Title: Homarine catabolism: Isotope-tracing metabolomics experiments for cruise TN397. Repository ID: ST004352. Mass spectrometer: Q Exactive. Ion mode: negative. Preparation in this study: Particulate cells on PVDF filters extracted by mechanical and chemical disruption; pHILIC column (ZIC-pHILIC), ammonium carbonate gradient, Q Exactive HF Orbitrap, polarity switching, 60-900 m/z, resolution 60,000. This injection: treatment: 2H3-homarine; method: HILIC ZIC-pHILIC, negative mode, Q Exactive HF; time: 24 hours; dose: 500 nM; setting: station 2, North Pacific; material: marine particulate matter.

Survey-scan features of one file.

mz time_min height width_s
383.4846 10.49 6.4e4 21
345.1307 10.52 7.1e4 11
110.9250 10.53 2.4e5 46
115.0753 10.53 6.3e4 7
144.8688 10.55 1.2e5 62
179.0557 10.56 5.5e4 6
126.9025 10.58 1.0e5 15
270.1117 10.58 7.3e4 12
114.9193 10.58 4.3e4 7
112.9221 10.59 1.7e5 39
94.9239 10.61 4.1e5 8
134.8642 10.61 6.6e4 13
321.0497 10.61 4.4e4 9
184.0622 10.61 4.1e4 9
132.8854 10.63 4.3e5 7
118.0499 10.63 3.6e5 7
61.0175 10.63 2.9e5 6
174.0765 10.63 2.7e5 9
286.9122 10.63 1.3e5 29
330.9193 10.63 1.1e5 4
125.0047 10.63 5.6e4 7
100.9700 10.63 5.0e4 37
217.0717 10.63 4.7e4 10
305.0881 10.64 2.6e5 9
155.9104 10.64 2.3e5 5
157.9074 10.64 1.9e5 4
132.9534 10.64 1.6e5 6
181.9654 10.64 1.4e5 6
92.9588 10.64 1.1e5 9
217.9299 10.64 1.1e5 4
189.0877 10.64 8.4e4 9
312.9086 10.64 8.2e4 3
191.0193 10.64 7.8e4 9
162.0768 10.64 7.7e4 5
219.9270 10.64 7.4e4 3
159.9046 10.64 5.8e4 5
108.9364 10.64 5.6e4 9
331.9192 10.64 5.4e4 3
332.9163 10.64 5.2e4 5
134.8937 10.66 2.5e5 11
79.9562 10.66 1.4e5 12
209.9338 10.66 1.3e5 11
132.8668 10.66 1.2e5 16
136.8908 10.66 7.8e4 9
307.1038 10.66 6.1e4 4
136.8621 10.66 4.4e4 9
94.9559 10.66 3.8e4 12
171.8307 10.67 5.8e4 10
122.0349 10.69 1.7e5 17
169.8334 10.69 1.2e5 9
167.8360 10.69 1.1e5 8
214.0812 10.69 9.1e4 5
378.1080 10.69 8.6e4 7
271.0043 10.69 6.8e4 7
211.9311 10.69 6.3e4 11
147.0668 10.70 1.6e5 7
61.0269 10.70 9.2e4 9
84.0192 10.70 7.2e4 35
297.9729 10.70 6.6e4 5
133.0591 10.70 6.0e4 30
200.0939 10.70 5.5e4 10
107.0369 10.70 5.0e4 32
74.9608 10.70 4.7e4 19
125.0058 10.70 4.1e4 6
61.0041 10.72 4.7e4 16
170.8325 10.72 4.0e4 14
61.0431 10.73 4.8e4 11
119.0162 10.73 4.0e4 7
219.0453 10.75 7.5e4 11
316.0888 10.75 5.9e4 7
61.0046 10.76 6.1e4 4
275.0752 10.76 5.6e4 9
146.0352 10.78 5.6e4 34
228.0697 10.78 4.7e4 24
115.0058 10.78 3.9e4 7
330.0613 10.80 1.3e5 17
88.0393 10.80 8.1e4 9
204.0510 10.80 6.4e4 8
288.1203 10.80 6.0e4 7
61.2216 10.80 4.4e4 7
61.0175 10.81 4.2e5 8
181.0712 10.83 2.1e5 11
217.0481 10.83 1.7e5 17
183.0518 10.83 4.9e4 6
90.9702 10.84 4.7e5 19
128.0343 10.84 7.1e4 20
194.9393 10.86 5.4e4 18
95.9750 10.88 2.6e5 15
195.0505 10.88 2.0e5 11
61.0360 10.88 9.1e4 12
144.9746 10.88 4.6e4 9
84.0272 10.89 4.8e4 6
148.9610 10.89 4.5e4 24
164.0458 10.89 4.3e4 16
135.0443 10.91 4.4e4 12
99.0189 10.92 1.7e5 28
76.9868 10.92 1.5e5 5
73.0157 10.92 5.8e4 13
165.0398 10.94 1.6e5 12
100.9845 10.94 1.2e5 54
115.0390 10.94 1.1e5 32
321.0497 10.96 2.4e5 14
154.0614 10.96 2.2e5 12
80.0107 10.97 5.2e4 43
94.9307 10.97 4.5e4 22
93.0447 10.97 3.9e4 15
115.0031 10.99 3.8e5 7
140.9647 10.99 6.7e4 18
133.0398 10.99 5.9e4 14
116.0342 10.99 4.2e4 8
61.0275 11.00 7.0e4 9
137.0460 11.00 4.6e4 7
108.0386 11.00 4.0e4 12
225.0890 11.00 3.9e4 6
145.0134 11.02 9.6e4 11
152.0458 11.02 5.4e4 9
226.9310 11.02 4.3e4 20
158.0464 11.03 4.2e4 7
172.0066 11.03 4.1e4 9
150.0301 11.05 4.7e4 14
310.9026 11.05 4.0e4 21
135.0667 11.06 5.6e4 32
84.0272 11.06 5.5e4 7
156.9427 11.06 4.6e4 19
93.0003 11.06 4.1e4 26
85.0283 11.08 3.1e5 18
122.0349 11.08 1.9e5 6
111.0553 11.08 1.7e5 33
66.0085 11.08 1.4e5 39
61.0364 11.08 7.4e4 19
200.0939 11.08 4.0e4 9
185.0826 11.08 3.8e4 12
119.0241 11.09 4.8e4 18
95.9750 11.11 1.5e5 16
237.0614 11.11 8.6e4 12
161.0825 11.11 6.3e4 15
227.0573 11.11 4.8e4 5
280.1041 11.13 3.4e5 9
101.0345 11.13 6.5e4 24
132.9834 11.13 5.3e4 24
100.0029 11.13 5.1e4 43
193.0136 11.13 4.9e4 7
178.0364 11.14 1.1e5 14
112.0142 11.14 8.9e4 21
287.1251 11.14 4.6e4 7
93.0195 11.16 8.7e4 23
99.0440 11.16 5.9e4 10
171.1384 11.16 5.8e4 61
213.0735 11.17 1.1e5 8
199.1698 11.17 4.8e4 8
212.2355 11.17 4.8e4 10
184.0068 11.19 2.2e5 223
112.9982 11.19 1.6e5 15
191.0557 11.19 1.5e5 12
286.1065 11.19 8.4e4 11
211.9123 11.19 6.5e4 6
78.9657 11.19 5.6e4 11
112.0393 11.19 5.5e4 42
195.0505 11.20 4.8e5 11
145.0688 11.20 2.6e5 12
123.0554 11.20 2.2e5 34
72.9919 11.20 1.6e5 14
190.0729 11.20 6.7e4 33
312.1304 11.22 4.3e5 12
331.1150 11.22 1.7e5 9
214.0807 11.22 1.3e5 13
215.0739 11.22 1.3e5 67
146.0752 11.22 1.0e5 7
250.1296 11.22 9.4e4 10
101.0788 11.22 7.5e4 9
184.0623 11.22 6.3e4 11
201.0777 11.22 5.3e4 10
236.1141 11.22 5.1e4 8
138.0300 11.22 4.6e4 38
305.0114 11.22 4.2e4 9
173.0449 11.23 4.0e5 8
147.0291 11.23 1.0e5 12
130.0499 11.23 7.9e4 9
61.0013 11.25 2.8e5 6
128.0343 11.25 1.4e5 11
110.0237 11.25 5.6e4 27
150.0300 11.25 5.6e4 15
127.0503 11.26 2.0e5 11
210.0592 11.26 1.4e5 28
319.0274 11.26 1.3e5 9
167.0430 11.26 1.1e5 10
129.0547 11.26 9.6e4 44
241.0120 11.26 6.5e4 6
185.0412 11.26 4.6e4 9
141.0006 11.28 9.6e4 34
168.0145 11.28 4.0e4 5
84.0079 11.29 1.9e5 58
113.0346 11.29 1.4e5 21
61.0360 11.29 9.9e4 14
104.0243 11.29 6.1e4 16
116.0343 11.29 4.6e4 7
95.0240 11.31 2.7e5 44
111.0552 11.31 2.0e5 8
88.0029 11.31 1.3e5 29
61.0045 11.31 6.1e4 29
